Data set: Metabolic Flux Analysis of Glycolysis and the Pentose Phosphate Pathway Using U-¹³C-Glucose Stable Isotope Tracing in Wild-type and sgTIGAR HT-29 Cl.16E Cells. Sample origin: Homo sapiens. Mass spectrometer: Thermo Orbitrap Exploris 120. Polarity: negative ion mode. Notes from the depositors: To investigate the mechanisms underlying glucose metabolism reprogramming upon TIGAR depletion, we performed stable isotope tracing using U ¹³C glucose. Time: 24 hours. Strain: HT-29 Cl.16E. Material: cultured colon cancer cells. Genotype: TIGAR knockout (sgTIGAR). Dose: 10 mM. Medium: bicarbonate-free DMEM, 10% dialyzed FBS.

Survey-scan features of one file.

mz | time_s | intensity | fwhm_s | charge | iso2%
154.9474 | 435 | 2.6e5 | 4 | - | -
305.0231 | 436 | 3.1e5 | 34 | - | -
387.0262 | 436 | 2.0e5 | 23 | - | -
141.0170 | 437 | 2.0e6 | 3 | - | -
143.9915 | 438 | 6.9e5 | 11 | - | -
410.9874 | 438 | 3.0e5 | 19 | - | -
154.9474 | 439 | 2.5e5 | 4 | - | -
112.0517 | 439 | 4.1e5 | 3 | - | -
223.0201 | 440 | 2.3e5 | 107 | - | -
92.0344 | 440 | 2.0e5 | 1 | - | -
112.0517 | 442 | 3.9e5 | 1 | - | -
91.0505 | 442 | 2.4e5 | 23 | - | -
154.9474 | 442 | 2.3e5 | 5 | - | -
112.0517 | 444 | 4.1e5 | 5 | - | -
92.0345 | 445 | 2.1e5 | 5 | - | -
227.1013 | 446 | 1.0e6 | 4 | - | -
92.0345 | 447 | 2.1e5 | 1 | - | -
230.0758 | 447 | 1.3e6 | 14 | - | -
203.0569 | 447 | 2.7e5 | 13 | - | -
154.9474 | 447 | 2.5e5 | 22 | - | -
227.1013 | 448 | 1.1e6 | 11 | - | -
313.1858 | 448 | 5.8e5 | 9 | 1 | -
92.0345 | 448 | 2.1e5 | 17 | - | -
112.0517 | 448 | 4.5e5 | 2 | - | -
391.1075 | 448 | 1.9e5 | 12 | - | -
473.1106 | 449 | 2.1e5 | 12 | 1 | -
112.0517 | 449 | 4.4e5 | 3 | - | -
112.0517 | 452 | 4.1e5 | 1 | - | -
112.0517 | 454 | 4.4e5 | 2 | - | -
131.0826 | 454 | 2.8e5 | 11 | 1 | -
112.0517 | 455 | 3.9e5 | 2 | - | -
112.0517 | 456 | 4.2e5 | 10 | - | -
116.9286 | 459 | 5.4e5 | 10 | - | -
143.9915 | 459 | 5.1e5 | 5 | - | -
131.0826 | 459 | 1.9e5 | 8 | - | -
143.9915 | 459 | 5.3e5 | 1 | - | -
141.0170 | 461 | 1.9e6 | 8 | - | -
143.9915 | 461 | 5.8e5 | 1 | - | -
91.0504 | 462 | 2.0e5 | 50 | - | -
143.9915 | 464 | 6.3e5 | 4 | - | -
